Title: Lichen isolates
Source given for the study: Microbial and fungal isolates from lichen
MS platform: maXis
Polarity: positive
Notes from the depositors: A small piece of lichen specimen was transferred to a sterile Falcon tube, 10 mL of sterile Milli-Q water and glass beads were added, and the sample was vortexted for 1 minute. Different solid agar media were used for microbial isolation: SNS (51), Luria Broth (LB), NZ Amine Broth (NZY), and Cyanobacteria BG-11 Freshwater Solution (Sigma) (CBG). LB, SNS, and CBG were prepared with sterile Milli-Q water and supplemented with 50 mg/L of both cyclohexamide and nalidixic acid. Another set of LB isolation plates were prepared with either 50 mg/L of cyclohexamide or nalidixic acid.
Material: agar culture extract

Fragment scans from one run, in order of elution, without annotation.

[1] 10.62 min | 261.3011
m/z         norm. int.
62.9881     565
82.0741     681
84.0853     652
105.0360    638
141.0551    565
160.9792    725
183.9608    710
189.8662    536
203.0300    652
222.9740    1000
245.0966    710
250.2632    522

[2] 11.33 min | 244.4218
m/z         norm. int.
134.9713    284
230.8475    313
242.2824    1000

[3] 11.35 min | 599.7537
m/z         norm. int.
109.0979    60
132.1224    48
214.1530    56
225.2319    66
243.2283    59
299.2581    130
300.2608    60
301.1197    127
302.1214    54
309.2467    64
310.2713    1000
310.3164    68
311.2777    251
361.1445    51
428.1731    74
437.7655    50
454.1347    63
556.9488    50

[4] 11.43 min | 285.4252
m/z         norm. int.
74.9363     590
156.1118    590
205.8868    721
212.1344    574
213.0744    672
223.0513    541
240.0306    672
244.8822    639
254.2201    623
263.9330    1000
268.1291    787
269.7802    738
270.2752    738
277.0244    623
283.1673    639

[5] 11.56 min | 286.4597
m/z         norm. int.
85.9234     29
100.0757    54
103.0148    35
133.9122    27
138.0489    32
169.9749    32
174.8971    29
207.8724    29
211.0283    37
223.1255    27
223.2533    29
250.2568    33
259.0118    34
259.9137    36
264.9224    36
268.2635    1000
269.2702    171
270.2758    64

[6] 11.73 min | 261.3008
m/z         norm. int.
83.1173     884
161.1329    692
203.0636    865
253.0498    712
258.1584    1000

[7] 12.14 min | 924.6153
m/z         norm. int.
158.9765    64
201.1610    56
238.9594    51
319.9418    50
460.2882    55
495.0620    51
564.9518    60
649.6381    55
659.6158    50
677.9707    66
703.1492    48
728.0417    64
790.0012    69
902.0007    59
921.8946    56
922.0107    1000
922.7829    56
923.0101    219

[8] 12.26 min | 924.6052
m/z         norm. int.
237.1169    47
265.9601    41
295.0075    42
398.2325    49
438.9611    42
565.9710    44
677.9708    30
789.9946    135
790.0527    47
808.0898    48
819.1567    39
847.9122    58
922.0104    1000
923.0162    327

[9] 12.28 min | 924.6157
m/z         norm. int.
320.8495    49
399.2063    52
418.9886    68
654.6115    53
747.4906    54
786.8524    57
789.9932    57
792.4827    52
806.3215    64
819.0723    58
824.3538    53
831.4642    49
850.8300    74
901.2288    50
919.8104    52
922.0107    1000
922.1299    202
923.0116    275

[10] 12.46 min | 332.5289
m/z         norm. int.
118.0836    151
129.9932    134
132.1001    134
139.0755    123
149.8641    164
203.1501    144
247.8811    134
282.1486    130
283.8959    192
284.2935    1000
285.3023    134
285.8837    127
289.3224    134
303.8881    123
309.0712    168
324.6573    185
327.6938    154
330.3428    154

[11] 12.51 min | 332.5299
m/z         norm. int.
118.0836    255
129.9909    196
168.1028    176
200.9440    196
240.9137    201
259.1041    206
264.0889    221
272.2736    206
278.8362    235
284.2940    1000
285.2980    392
285.8785    216
286.0454    176
297.7146    201
298.3019    181
302.8761    221
314.3042    784
314.3861    186

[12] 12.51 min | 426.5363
m/z         norm. int.
64.0827     79
123.1177    103
133.0714    114
159.0419    75
175.1323    103
184.8857    79
196.9226    97
213.0459    81
254.2461    85
254.2715    91
273.1443    77
285.2412    1000
286.2483    276
348.8835    81
357.8599    75
365.7850    99
366.2913    75
385.8366    75

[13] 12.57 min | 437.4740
m/z         norm. int.
117.9585    574
194.9818    632
283.1561    632
285.2088    662
292.2273    589
317.8359    544
323.9378    544
357.8457    544
378.9470    779
387.7001    515
391.8955    632
415.2197    471
421.3576    1000
435.2739    589

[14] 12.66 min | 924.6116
m/z         norm. int.
192.1477    65
267.9972    67
367.1733    76
480.5462    81
534.8358    76
545.9596    81
689.5185    65
744.0785    64
776.7221    104
789.9813    99
795.2693    73
848.2209    103
856.6151    69
887.0104    65
918.8400    81
921.3190    92
922.0142    1000
923.0129    299

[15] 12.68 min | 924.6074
m/z         norm. int.
279.1569    64
341.9335    62
451.9410    72
565.9562    111
604.7581    58
618.6896    58
630.9641    69
657.9555    57
672.8187    51
677.9671    51
735.3664    53
777.3326    54
791.0026    53
816.5299    55
825.9037    68
884.5652    57
922.0146    1000
923.0219    169

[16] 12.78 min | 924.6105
m/z         norm. int.
355.9327    70
565.9478    68
584.7751    55
620.2281    55
677.9811    44
790.0023    192
830.6429    62
849.6860    63
868.3995    57
922.0103    1000
922.5673    43
923.0181    483

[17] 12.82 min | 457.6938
m/z         norm. int.
114.0945    371
116.0698    417
158.0812    1000
160.0853    265
324.8731    280
336.3300    295
343.0666    288
345.9767    265
348.6762    417
353.4032    348
367.3401    394
371.1519    265
380.3198    439
389.1274    386
392.2185    386
394.0135    295
398.3266    515
437.4019    311

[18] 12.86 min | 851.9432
m/z         norm. int.
135.0043    93
175.1456    75
227.9585    72
269.1606    92
310.2724    64
328.8116    65
373.2781    61
380.7730    64
437.0810    84
437.1941    1000
437.7874    64
438.1990    375
439.2068    196
512.1956    73
544.2247    64
730.9670    65
771.1727    70
825.3798    65

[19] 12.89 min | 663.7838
m/z         norm. int.
184.8859    130
224.7792    173
245.7587    134
268.8178    124
304.1172    117
325.8452    147
327.1966    130
379.2834    179
412.2282    127
422.1277    137
422.2627    117
437.1936    1000
464.1813    173
492.7062    117
545.1764    121
577.9230    121
597.2969    143
618.2214    137

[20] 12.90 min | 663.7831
m/z         norm. int.
172.1328    431
218.0848    423
261.1159    379
304.0890    353
336.3400    405
365.1125    785
419.6943    431
437.1937    483
437.2840    457
438.2047    1000
511.4114    397
522.4620    552
532.6906    362
555.1440    371
601.9929    440
616.7867    509
637.8358    371
659.9015    371

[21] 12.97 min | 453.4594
m/z         norm. int.
179.0430    467
237.1486    617
239.1676    1000
240.1639    346
242.8602    383
312.0481    477
329.9778    336
342.2704    327
354.1810    374
372.1639    402
379.3066    374
380.7883    411
411.0252    458
437.3512    336
438.3587    336

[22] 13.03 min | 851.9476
m/z         norm. int.
98.0325     15
179.8293    14
198.0523    15
299.1996    15
299.2579    125
303.1221    21
410.1785    16
412.0746    17
430.7023    17
436.3322    15
437.0677    22
437.1949    1000
438.1949    326
439.1952    99
440.2031    38
440.2787    83
441.2778    38
809.1456    15

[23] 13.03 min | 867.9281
m/z         norm. int.
170.0328    18
216.7590    18
225.2746    24
307.2061    23
307.2340    25
386.9357    25
407.0213    21
437.1932    18
447.3609    22
453.0051    23
453.1679    1000
453.7482    20
453.9903    18
454.1722    197
455.1717    177
456.1701    54
457.1922    20
812.1770    18

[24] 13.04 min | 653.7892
m/z         norm. int.
138.1221    16
144.0180    17
163.0719    15
168.9319    15
239.9666    13
246.8922    13
289.7050    15
308.2581    26
343.7480    17
352.4194    21
359.9332    17
395.2997    14
427.3312    14
437.1960    1000
438.1976    256
438.5234    13
439.2011    104
596.8105    13

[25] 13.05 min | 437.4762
m/z         norm. int.
243.2309    12
268.2628    19
299.2589    1000
300.2625    93

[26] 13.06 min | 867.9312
m/z         norm. int.
215.1419    18
219.7836    15
234.9260    14
263.9174    18
289.1395    18
373.3467    16
437.1973    32
438.1911    15
448.9991    15
449.2774    15
453.1687    1000
453.4665    19
453.9993    19
454.1696    301
455.1733    179
456.1694    71
457.1678    15
696.7909    21

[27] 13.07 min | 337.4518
m/z         norm. int.
97.9733     592
149.0589    564
150.1906    676
172.8594    564
239.1619    1000
239.7692    577
289.1429    592
294.3255    535
316.8958    493
320.2304    634

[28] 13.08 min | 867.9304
m/z         norm. int.
270.7719    15
291.8355    22
292.3422    16
352.1354    15
363.9340    16
392.4304    21
401.7994    14
424.0427    20
437.1954    42
438.1954    16
441.0829    15
452.2260    19
453.1065    27
453.1686    1000
454.1718    275
455.1706    107
456.1699    42
782.7128    16

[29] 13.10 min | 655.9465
m/z         norm. int.
163.0771    65
169.1572    59
171.1087    69
250.2520    48
251.2391    60
280.2603    55
285.1446    48
308.2589    148
328.3931    47
330.2526    47
368.8704    47
413.3239    48
437.1944    1000
438.1942    252
439.2016    99
456.8248    51
504.0016    49
591.7084    58

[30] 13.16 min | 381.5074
m/z         norm. int.
136.9392    500
171.0702    514
173.0768    583
184.8913    555
197.0540    542
197.1462    500
220.0521    764
245.7868    764
249.1515    555
257.8471    514
285.7462    903
313.1563    569
324.2382    583
339.1634    1000
344.7043    805
367.3051    625

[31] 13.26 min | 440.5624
m/z         norm. int.
142.0325    64
153.0192    58
243.2245    56
260.2951    56
268.2614    150
299.2569    1000
300.2588    222
301.2600    83
375.4503    58
379.2295    145
385.3005    53
421.6796    65
422.2681    278
423.2677    79
436.0882    70
437.3688    61
438.1913    115
438.3014    90

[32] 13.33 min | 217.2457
m/z         norm. int.
94.0099     291
97.0611     409
111.1161    1000
157.1821    441
186.1910    283
197.1784    417
215.1028    323

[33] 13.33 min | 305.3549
m/z         norm. int.
160.0765    636
247.7230    782
247.8953    836
261.9061    727
262.8633    655
279.9088    727
284.9546    1000

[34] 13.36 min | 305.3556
m/z         norm. int.
89.0797     398
139.0370    434
150.0239    372
176.9527    425
187.0008    327
207.1355    460
212.2379    319
232.8615    354
239.1622    1000
254.9492    372
259.8813    363
289.2460    354
298.1901    398

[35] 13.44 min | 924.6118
m/z         norm. int.
197.9731    52
244.9661    65
250.9061    71
259.8726    116
295.9379    58
328.6657    61
404.0547    55
454.5038    53
463.3824    71
565.9649    119
760.9319    62
844.1160    55
851.4271    55
855.7462    59
920.9142    53
922.0103    1000
922.1646    68
923.0151    346

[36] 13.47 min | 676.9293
m/z         norm. int.
54.9293     53
95.0904     52
137.1296    48
167.1389    46
205.1992    49
280.2662    49
344.1971    50
390.9998    56
435.2906    83
440.2732    45
535.3240    46
535.4744    1000
536.4766    311
537.4792    74
538.4867    53
590.4680    56
591.4814    64
662.7304    67

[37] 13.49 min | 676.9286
m/z         norm. int.
95.0849     61
107.0936    55
123.1196    54
135.1161    52
138.1335    57
263.1191    60
268.2563    94
280.1962    62
299.2590    71
348.2698    61
403.1518    55
437.2018    64
446.4301    61
468.7824    66
535.4739    1000
536.4814    570
537.4794    190
601.0014    54

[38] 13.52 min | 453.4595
m/z         norm. int.
141.9289    446
149.0660    620
166.9823    457
221.1128    532
237.1481    554
239.1512    1000
309.1966    457
313.2649    457
373.3310    489
382.8716    489
383.1947    435
385.1603    413
392.6783    511
411.0729    489
411.1495    435
413.0439    489
417.3454    544
450.8368    587

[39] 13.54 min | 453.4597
m/z         norm. int.
108.0845    797
146.1895    562
149.0785    594
152.8973    656
165.1264    719
177.0625    1000
277.7279    687
309.3093    641
334.2020    562
370.1172    765
371.9530    656
383.7684    750
394.0170    594
397.1948    578
415.0732    875
416.9563    781
435.2568    734

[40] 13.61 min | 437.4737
m/z         norm. int.
163.9048    586
230.2244    815
245.1460    657
262.2056    529
283.1204    614
295.9339    743
299.2530    586
299.6938    672
303.1273    643
311.8988    772
354.3628    786
373.6799    543
400.3198    571
407.9716    600
409.1782    657
417.2517    686
421.3687    1000
422.3597    557

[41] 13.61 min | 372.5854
m/z         norm. int.
92.9415     117
95.9833     117
121.1045    106
184.8905    137
212.9369    100
252.0096    103
278.1147    100
283.2634    1000
283.7901    69
284.2690    264
285.2772    117
296.8314    172
331.9016    106
332.1409    123
351.8316    112

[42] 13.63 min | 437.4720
m/z         norm. int.
98.9813     449
161.1304    418
199.1814    500
205.1990    571
236.1621    510
258.2106    449
265.2503    469
285.9170    602
288.9225    520
293.8712    469
337.1142    490
357.3546    1000
381.3162    490
382.1947    459
397.0165    510
407.2178    571
414.1693    449
421.3597    867

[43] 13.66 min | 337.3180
m/z         norm. int.
70.8958     567
127.0645    836
133.0936    717
151.9899    732
157.9716    642
237.1463    1000
239.1601    493
241.1666    732
261.2155    687
276.9323    582
279.1718    732
290.1384    522
318.8968    552
320.2270    657

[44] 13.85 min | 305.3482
m/z         norm. int.
105.0692    1000
107.1083    769
175.0699    750
175.9767    981
202.9329    673
207.9866    692
226.0861    961
241.1903    807
245.8945    750
303.1496    750

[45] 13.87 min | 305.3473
m/z         norm. int.
141.0538    720
143.8847    860
145.1021    900
208.8914    780
247.1690    720
249.1096    800
249.1562    900
274.8953    1000
275.1560    960
285.1633    780
303.1290    740
303.2007    1000

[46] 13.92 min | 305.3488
m/z         norm. int.
86.9464     235
137.0789    320
143.0265    229
205.9309    288
223.0919    399
230.9007    274
235.9164    366
238.0236    281
241.1558    242
286.1616    261
288.1407    261
293.0997    229
302.9144    294
303.1393    1000

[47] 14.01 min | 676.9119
m/z         norm. int.
119.8613    37
135.1156    54
256.1076    33
280.2663    52
299.2581    45
300.2736    38
434.2594    49
475.3990    33
531.3758    35
534.7062    35
535.3460    37
535.4734    1000
535.5745    42
536.4759    336
537.4810    162
590.4772    48
603.5643    36
615.5159    41

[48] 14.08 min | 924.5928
m/z         norm. int.
311.2547    83
321.9237    70
397.0335    53
434.7896    62
488.8653    65
492.9255    54
528.9769    121
677.9703    57
720.4759    56
789.9874    95
790.0525    68
853.9724    53
857.4238    56
875.7980    77
899.2113    61
921.4168    65
922.0096    1000
923.0212    238

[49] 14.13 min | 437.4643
m/z         norm. int.
113.9675    478
145.0047    620
154.9797    446
190.9015    565
220.1021    489
252.8839    446
261.1722    413
312.2704    500
332.1546    435
363.3212    489
377.8837    424
383.3157    500
402.7757    630
421.1211    478
421.3579    1000
422.3509    424
423.3493    402
432.2714    413

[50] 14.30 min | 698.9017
m/z         norm. int.
120.9672    624
164.0101    1000
226.9485    293
243.9442    209
265.1808    256
322.9515    228
401.2170    233
471.2946    237
489.0258    195
535.4702    363
536.4818    344
557.4390    200
559.4630    209
562.5121    214
608.0500    209
639.0762    214
643.7678    265
653.0395    242

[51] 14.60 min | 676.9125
m/z         norm. int.
95.0857     42
109.1000    58
121.1020    33
123.1169    42
129.1310    29
135.1153    36
225.2169    31
280.2650    35
422.2695    34
430.2743    28
435.2819    32
440.2793    30
460.1493    28
535.4734    1000
536.4772    447
537.4798    165
538.4766    33
590.4707    58

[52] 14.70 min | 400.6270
m/z         norm. int.
95.0833     146
109.8566    121
154.0987    102
202.0530    97
309.2671    121
310.3282    146
311.2962    1000
311.3561    146
311.7600    108
312.2934    237
322.1314    99
327.8345    119
377.3143    97
381.3523    127
382.1492    116
398.2868    105
398.3316    97

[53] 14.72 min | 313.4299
m/z         norm. int.
63.0942     754
66.9720     754
149.0602    772
157.1545    842
166.8376    1000
186.1234    860
204.1290    789
204.8602    702
208.9529    684
213.1180    947
214.0863    842
217.8231    789
252.8774    702
255.2350    912
256.1755    754
257.1541    737
275.2136    930
289.0149    737

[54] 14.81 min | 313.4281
m/z         norm. int.
149.9481    920
171.0032    700
176.9714    960
243.8966    759
253.2413    880
265.8962    1000
291.7169    779

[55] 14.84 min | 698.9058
m/z         norm. int.
120.9691    426
139.0340    426
160.1112    454
164.0065    1000
226.2213    389
226.9482    389
262.8643    454
312.9378    444
413.2114    500
427.2595    426
442.0044    491
446.3529    472
536.4814    509
537.4805    444
557.4448    694
559.4675    416
599.5246    435
669.4692    601

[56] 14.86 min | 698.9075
m/z         norm. int.
96.0920     511
109.1069    522
129.9824    589
164.0071    1000
182.0224    545
377.2211    778
413.7492    489
535.4716    866
536.4757    511
537.4713    489
557.4517    711
558.4553    745
561.4911    845
562.4866    622
579.8790    489
635.2448    533
656.4257    489
669.4705    934

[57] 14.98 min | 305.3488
m/z         norm. int.
70.9314     495
107.9830    514
121.0337    388
128.9564    456
149.0252    388
161.1773    427
182.8602    621
212.2693    379
238.9087    417
251.1574    359
258.2864    398
263.8922    427
267.8286    437
276.0542    534
286.2796    398
288.8913    359
303.1380    1000
303.2246    388

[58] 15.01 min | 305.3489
m/z         norm. int.
94.0660     782
127.1123    855
140.9991    982
150.8547    837
152.9489    873
162.9501    655
251.8480    1000
258.1101    728
274.9605    764
301.8847    818
303.1097    782
303.2812    582

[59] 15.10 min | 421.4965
m/z         norm. int.
146.9823    313
149.0277    229
174.9697    253
182.0245    247
199.0541    271
211.0131    259
287.1118    247
321.1441    374
342.0411    247
371.8023    229
418.0614    265
419.1807    1000

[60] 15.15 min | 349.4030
m/z         norm. int.
55.0395     686
65.9059     706
107.9642    746
200.9585    882
212.7967    843
283.2068    863
308.8627    1000
310.8416    1000
347.2855    706

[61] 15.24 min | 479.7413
m/z         norm. int.
115.0588    159
125.1070    151
153.1237    147
226.9479    167
227.1547    163
264.2097    174
291.0728    155
291.2290    159
321.3282    341
421.3628    341
422.3621    345
423.3727    271
461.4309    1000
462.4320    419
463.4360    217
465.9181    163
477.3166    190
477.4384    163

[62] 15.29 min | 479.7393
m/z         norm. int.
125.1058    143
173.0821    150
226.1332    158
281.0847    143
321.3282    626
336.1634    147
343.3885    147
346.1963    154
363.9363    180
371.2607    143
403.2553    161
421.3600    385
425.3784    220
445.2748    176
449.3567    238
461.4305    1000
462.4349    663
477.4306    150

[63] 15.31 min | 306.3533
m/z         norm. int.
125.9821    237
133.9610    250
149.0255    1000
150.0304    331
161.8723    250
203.9395    231
217.0700    219
269.2527    225
271.8119    244
302.7319    337

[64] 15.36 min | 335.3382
m/z         norm. int.
193.9647    735
242.1899    715
295.1890    858
299.1643    715
311.9664    898
332.2143    756
333.1615    980
333.1945    1000
333.7465    858

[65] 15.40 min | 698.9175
m/z         norm. int.
114.0183    274
133.0882    280
146.0019    292
164.0058    1000
208.2102    327
237.2182    429
244.2369    274
265.1357    268
287.8906    286
335.2481    280
413.2018    315
519.0243    315
535.4664    958
536.4685    363
557.4474    309
558.4496    327
561.4878    536
562.4866    387

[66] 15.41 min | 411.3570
m/z         norm. int.
93.0085     649
222.9435    703
223.2050    554
261.9218    554
285.8753    703
308.3210    486
315.1573    486
318.9765    757
371.1543    1000
371.3408    473
406.1887    635
409.2139    405

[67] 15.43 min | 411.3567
m/z         norm. int.
115.9598    633
199.9364    662
217.0998    691
217.9538    588
231.1305    633
271.2744    647
275.3433    662
290.8248    706
299.2731    706
322.0789    677
329.9248    603
351.1632    720
353.9727    720
371.1642    1000
389.1714    765
408.3125    677
409.2579    706
409.2981    853

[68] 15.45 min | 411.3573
m/z         norm. int.
169.7977    742
184.9598    652
207.0606    652
215.9348    697
234.7932    682
237.2294    621
243.1281    667
298.3001    1000
315.0726    621
326.7452    682
333.0914    682
355.7947    667
357.7715    652
366.3694    712
371.1722    621
389.7490    742
390.0162    712
395.2965    652

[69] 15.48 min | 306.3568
m/z         norm. int.
50.0725     328
127.0052    303
149.0232    1000
166.2049    328
180.2303    385
262.3177    303
271.7725    344
276.1360    312
290.2209    393
304.1146    459
304.3124    312

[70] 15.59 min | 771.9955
m/z         norm. int.
158.9622    693
173.0764    615
230.8384    1000
286.2124    585
435.3986    769
453.7770    585
459.8880    631
502.0961    677
536.4728    831
548.4099    661
616.1890    769
659.7693    693
683.5865    631
701.5092    739
703.8404    661
724.5292    677
729.3895    677
744.4153    708

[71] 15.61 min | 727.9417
m/z         norm. int.
164.0078    571
211.9311    600
226.9578    1000
265.9562    614
295.2254    643
342.3339    643
397.3298    614
504.2509    586
549.8589    557
563.4959    557
624.9012    643
639.5342    972
685.4338    800
685.6260    571
686.4390    643
692.6616    586
724.5009    571
725.4902    700

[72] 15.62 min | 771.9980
m/z         norm. int.
212.0702    463
217.0978    598
226.9641    573
237.2237    512
251.2396    500
362.8881    463
377.1866    524
453.8143    524
502.3226    598
561.4763    512
641.2209    598
685.3916    512
696.1220    646
720.4473    1000
730.8236    598
734.2539    451
767.4547    585
769.7273    634

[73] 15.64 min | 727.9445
m/z         norm. int.
154.8441    676
155.0695    620
234.2636    704
251.2429    747
332.2634    648
351.1554    1000
434.2736    732
494.7749    606
500.2336    789
557.9555    592
564.9896    634
583.4596    620
617.7153    606
641.3528    648
686.4305    859
724.7853    606
725.4794    690
725.5167    944

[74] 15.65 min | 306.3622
m/z         norm. int.
129.0764    282
133.9841    400
143.0214    345
149.0284    1000
181.8138    318
191.9227    363
193.9540    382
201.9485    363
230.0863    454
250.2158    418
251.2429    345
296.0397    355
